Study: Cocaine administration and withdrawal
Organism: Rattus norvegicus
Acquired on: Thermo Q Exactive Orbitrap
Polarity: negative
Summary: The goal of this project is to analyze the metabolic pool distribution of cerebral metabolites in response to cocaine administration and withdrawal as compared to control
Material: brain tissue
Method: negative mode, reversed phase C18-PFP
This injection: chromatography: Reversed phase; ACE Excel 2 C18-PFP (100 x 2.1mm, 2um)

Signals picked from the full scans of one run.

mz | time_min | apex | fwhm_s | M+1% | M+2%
574.2 | 1.97 | 6.8e3 | 3 | - | -
723.2 | 1.97 | 6.6e3 | 5 | - | -
358.1 | 1.97 | 1.5e4 | 3 | - | -
459.2 | 1.97 | 1.4e4 | 4 | 26 | -
644.0 | 1.97 | 8.9e3 | 3 | - | -
402.2 | 1.97 | 7.7e3 | 2 | - | -
575.3 | 1.97 | 7.7e3 | 2 | 53 | -
842.3 | 1.97 | 7.4e3 | 9 | - | -
655.1 | 1.97 | 6.8e3 | 2 | - | -
222.1 | 1.98 | 1.4e4 | 3 | - | -
431.1 | 1.98 | 1.1e4 | 3 | - | -
430.2 | 1.98 | 7.2e3 | 3 | - | -
266.0 | 1.99 | 4.6e4 | 1 | 18 | 9
823.2 | 1.99 | 3.1e4 | 4 | 10 | -
134.0 | 1.99 | 2.1e4 | 2 | - | -
361.1 | 1.99 | 8.2e3 | 1 | - | -
453.3 | 1.99 | 7.8e3 | 2 | - | -
834.1 | 1.99 | 7.3e3 | 3 | 54 | -
306.0 | 2.00 | 2.9e4 | 2 | 16 | -
355.2 | 2.00 | 2.4e4 | 2 | 24 | -
300.2 | 2.00 | 7.4e3 | 3 | - | -
775.5 | 2.01 | 9.8e3 | 3 | - | -
283.2 | 2.01 | 9.4e3 | 4 | - | -
694.4 | 2.01 | 5.2e4 | 2 | - | -
680.3 | 2.01 | 3.3e4 | 3 | - | -
477.3 | 2.01 | 1.5e4 | 3 | - | -
716.4 | 2.01 | 1.2e4 | 2 | 49 | -
705.5 | 2.01 | 9.9e3 | 2 | 60 | -
129.0 | 2.01 | 9.2e3 | 2 | - | -
194.0 | 2.02 | 2.4e4 | 2 | 11 | -
369.3 | 2.02 | 2.4e4 | 3 | 26 | -
387.3 | 2.02 | 1.1e4 | 2 | - | -
592.2 | 2.03 | 2.0e4 | 2 | 40 | -
328.2 | 2.03 | 1.7e4 | 2 | - | -
251.2 | 2.03 | 1.1e4 | 2 | - | -
614.2 | 2.03 | 7.5e3 | 3 | - | -
390.2 | 2.03 | 6.5e3 | 2 | - | -
469.2 | 2.03 | 6.4e3 | 2 | 47 | -
590.3 | 2.04 | 1.9e4 | 3 | 43 | -
404.3 | 2.04 | 7.2e3 | 2 | - | -
656.2 | 2.04 | 6.9e3 | 4 | 53 | -
313.1 | 2.05 | 3.5e4 | 2 | 19 | -
178.1 | 2.05 | 1.2e4 | 2 | - | -
416.1 | 2.05 | 2.8e4 | 2 | 24 | -
311.1 | 2.05 | 1.6e4 | 2 | - | -
810.2 | 2.05 | 8.5e3 | 2 | 63 | -
729.2 | 2.05 | 7.3e3 | 8 | - | -
411.2 | 2.06 | 2.1e4 | 3 | - | -
406.3 | 2.06 | 1.0e4 | 2 | - | -
425.2 | 2.06 | 8.0e3 | 2 | - | -
450.3 | 2.06 | 7.2e3 | 2 | - | -
173.1 | 2.07 | 1.6e4 | 2 | - | -
437.9 | 2.07 | 1.5e4 | 2 | - | -
179.1 | 2.07 | 1.5e4 | 2 | - | -
728.5 | 2.07 | 1.1e4 | 5 | - | -
493.9 | 2.07 | 1.1e4 | 1 | - | -
930.1 | 2.07 | 9.3e3 | 2 | 55 | -
622.3 | 2.07 | 9.0e3 | 2 | 40 | 24
116.1 | 2.07 | 7.6e3 | 2 | - | -
430.2 | 2.07 | 7.0e3 | 3 | - | -
777.1 | 2.08 | 5.6e4 | 2 | 38 | 16
754.1 | 2.08 | 3.5e4 | 2 | 45 | 14
540.2 | 2.08 | 2.6e4 | 2 | 43 | 20
564.1 | 2.08 | 1.0e4 | 3 | - | -
257.2 | 2.08 | 9.9e3 | 2 | - | -
616.1 | 2.08 | 6.7e3 | 3 | - | -
337.1 | 2.08 | 6.5e3 | 2 | - | -
549.2 | 2.08 | 2.0e4 | 3 | 38 | -
182.1 | 2.08 | 1.7e4 | 2 | - | -
680.3 | 2.09 | 3.7e4 | 2 | 34 | -
766.1 | 2.09 | 3.0e4 | 2 | 29 | 10
455.2 | 2.09 | 1.6e4 | 2 | 46 | -
545.4 | 2.09 | 9.6e3 | 2 | - | -
315.2 | 2.09 | 8.1e3 | 2 | - | -
486.2 | 2.09 | 6.6e3 | 2 | - | -
395.2 | 2.10 | 3.1e4 | 2 | - | -
369.3 | 2.10 | 1.7e4 | 2 | - | -
420.3 | 2.10 | 1.3e4 | 2 | 26 | -
298.2 | 2.10 | 1.0e4 | 2 | - | -
129.0 | 2.10 | 9.8e3 | 2 | - | -
632.3 | 2.10 | 9.6e3 | 2 | 44 | -
299.2 | 2.10 | 6.9e3 | 2 | - | -
488.2 | 2.11 | 8.2e3 | 3 | - | -
220.2 | 2.11 | 6.6e3 | 2 | - | -
363.1 | 2.12 | 3.1e4 | 2 | 22 | -
221.2 | 2.12 | 1.2e4 | 2 | - | -
267.2 | 2.12 | 9.7e3 | 3 | 27 | -
144.0 | 2.12 | 4.5e4 | 2 | 15 | -
864.0 | 2.12 | 2.6e4 | 2 | 51 | -
675.2 | 2.12 | 1.9e4 | 2 | 52 | -
376.9 | 2.12 | 1.6e4 | 2 | - | -
677.2 | 2.12 | 1.5e4 | 2 | 43 | -
866.0 | 2.12 | 1.3e4 | 1 | 44 | -
514.3 | 2.12 | 1.2e4 | 4 | - | -
236.1 | 2.12 | 1.2e4 | 2 | 20 | -
537.2 | 2.12 | 1.2e4 | 4 | 50 | -
164.1 | 2.12 | 8.6e3 | 3 | - | -
260.1 | 2.13 | 1.9e4 | 2 | - | -
212.0 | 2.13 | 1.5e4 | 2 | - | -
165.1 | 2.13 | 1.1e4 | 2 | - | -
348.1 | 2.13 | 1.1e4 | 3 | - | -
539.1 | 2.13 | 8.3e3 | 3 | - | -
845.0 | 2.14 | 2.5e4 | 2 | 38 | 20
576.2 | 2.14 | 2.2e4 | 2 | 36 | 25
707.1 | 2.14 | 8.2e3 | 4 | - | -
288.2 | 2.15 | 2.8e4 | 3 | 15 | 10
645.0 | 2.15 | 5.3e4 | 1 | - | -
735.1 | 2.15 | 2.7e4 | 2 | 44 | -
241.2 | 2.15 | 2.1e4 | 2 | - | -
737.2 | 2.15 | 1.7e4 | 2 | - | -
378.1 | 2.15 | 1.4e4 | 2 | - | -
705.1 | 2.15 | 1.3e4 | 2 | - | -
588.1 | 2.15 | 9.9e3 | 4 | - | -
833.1 | 2.15 | 6.9e3 | 6 | - | -
598.0 | 2.16 | 5.5e4 | 2 | 27 | -
194.2 | 2.16 | 2.9e4 | 2 | - | -
772.9 | 2.16 | 2.1e4 | 2 | 32 | -
944.8 | 2.16 | 1.8e4 | 2 | 39 | -
669.1 | 2.16 | 1.3e4 | 2 | - | -
698.9 | 2.16 | 1.3e4 | 2 | 36 | -
746.5 | 2.16 | 1.2e4 | 2 | - | -
810.6 | 2.16 | 1.2e4 | 2 | - | -
392.2 | 2.16 | 1.1e4 | 2 | - | -
670.1 | 2.16 | 1.0e4 | 2 | - | -
982.9 | 2.16 | 9.2e3 | 2 | - | -
387.3 | 2.16 | 7.2e3 | 6 | - | -
966.3 | 2.16 | 6.5e3 | 2 | 79 | -
369.2 | 2.17 | 5.6e4 | 2 | 13 | -
752.0 | 2.17 | 5.6e4 | 1 | - | -
796.0 | 2.17 | 4.0e4 | 2 | 74 | -
328.3 | 2.17 | 3.6e4 | 2 | 34 | -
727.0 | 2.17 | 2.6e4 | 2 | 36 | -
726.1 | 2.17 | 1.9e4 | 1 | - | -
944.0 | 2.17 | 1.6e4 | 2 | - | -
587.3 | 2.17 | 1.3e4 | 2 | - | -
753.4 | 2.17 | 1.0e4 | 5 | - | -
558.1 | 2.17 | 9.8e3 | 2 | 43 | -
680.9 | 2.17 | 9.4e3 | 2 | 69 | -
682.3 | 2.17 | 9.3e3 | 4 | - | -
881.4 | 2.17 | 8.6e3 | 2 | - | -
772.1 | 2.17 | 8.4e3 | 2 | - | -
592.2 | 2.17 | 8.1e3 | 5 | - | -
454.2 | 2.17 | 8.1e3 | 3 | - | -
195.2 | 2.17 | 7.8e3 | 3 | - | -
953.0 | 2.17 | 7.4e3 | 2 | 75 | -
439.3 | 2.17 | 5.2e4 | 2 | 27 | 11
342.2 | 2.17 | 4.3e4 | 2 | 20 | 24
603.5 | 2.17 | 3.9e4 | 2 | - | -
686.5 | 2.17 | 2.4e4 | 2 | 37 | -
253.2 | 2.17 | 2.2e4 | 2 | - | -
254.0 | 2.17 | 1.9e4 | 2 | - | -
879.2 | 2.17 | 1.5e4 | 3 | 60 | -
864.4 | 2.17 | 1.2e4 | 6 | - | -
871.4 | 2.17 | 1.1e4 | 3 | - | -
658.1 | 2.17 | 1.1e4 | 3 | 49 | -
335.2 | 2.17 | 1.0e4 | 2 | - | -
589.3 | 2.17 | 9.9e3 | 5 | - | -
691.7 | 2.17 | 9.3e3 | 3 | - | -
438.3 | 2.17 | 8.7e3 | 2 | - | -
751.4 | 2.17 | 8.7e3 | 3 | - | -
805.1 | 2.17 | 8.7e3 | 3 | - | -
625.3 | 2.17 | 8.5e3 | 5 | - | -
729.0 | 2.17 | 8.5e3 | 2 | - | -
664.2 | 2.17 | 8.2e3 | 2 | - | -
306.2 | 2.17 | 8.1e3 | 3 | - | -
315.4 | 2.17 | 7.9e3 | 4 | - | -
389.3 | 2.17 | 7.9e3 | 4 | - | -
760.5 | 2.17 | 7.7e3 | 4 | - | -
300.1 | 2.17 | 7.4e3 | 3 | - | -
786.0 | 2.17 | 7.1e3 | 2 | - | -
915.5 | 2.17 | 7.0e3 | 4 | - | -
668.4 | 2.17 | 6.5e3 | 3 | - | -
793.6 | 2.17 | 6.4e3 | 2 | - | -
731.3 | 2.18 | 4.6e4 | 2 | 28 | -
275.1 | 2.18 | 2.6e4 | 2 | - | -
859.3 | 2.18 | 2.5e4 | 4 | - | -
686.3 | 2.18 | 2.3e4 | 4 | 39 | -
316.2 | 2.18 | 2.2e4 | 3 | - | -
397.4 | 2.18 | 2.2e4 | 2 | 39 | -
568.4 | 2.18 | 1.6e4 | 2 | - | -
646.3 | 2.18 | 1.5e4 | 5 | - | -
720.1 | 2.18 | 1.2e4 | 4 | - | -
231.3 | 2.18 | 1.1e4 | 2 | - | -
469.3 | 2.18 | 1.0e4 | 2 | - | -
999.6 | 2.18 | 9.6e3 | 2 | - | -
474.2 | 2.18 | 9.3e3 | 2 | - | -
827.5 | 2.18 | 9.2e3 | 2 | - | -
883.6 | 2.18 | 9.0e3 | 4 | - | -
782.1 | 2.18 | 8.7e3 | 5 | - | -
235.2 | 2.18 | 8.5e3 | 1 | - | -
624.3 | 2.18 | 7.6e3 | 2 | - | -
831.8 | 2.18 | 7.4e3 | 7 | - | -
817.3 | 2.18 | 6.6e3 | 3 | - | -
851.2 | 2.18 | 6.5e3 | 3 | - | -
643.4 | 2.19 | 5.7e4 | 2 | 59 | -
500.3 | 2.19 | 5.7e4 | 2 | 32 | -
434.3 | 2.19 | 2.7e4 | 2 | 28 | 10
550.2 | 2.19 | 2.4e4 | 3 | - | -
642.3 | 2.19 | 2.1e4 | 3 | - | -
355.2 | 2.19 | 1.3e4 | 2 | - | -
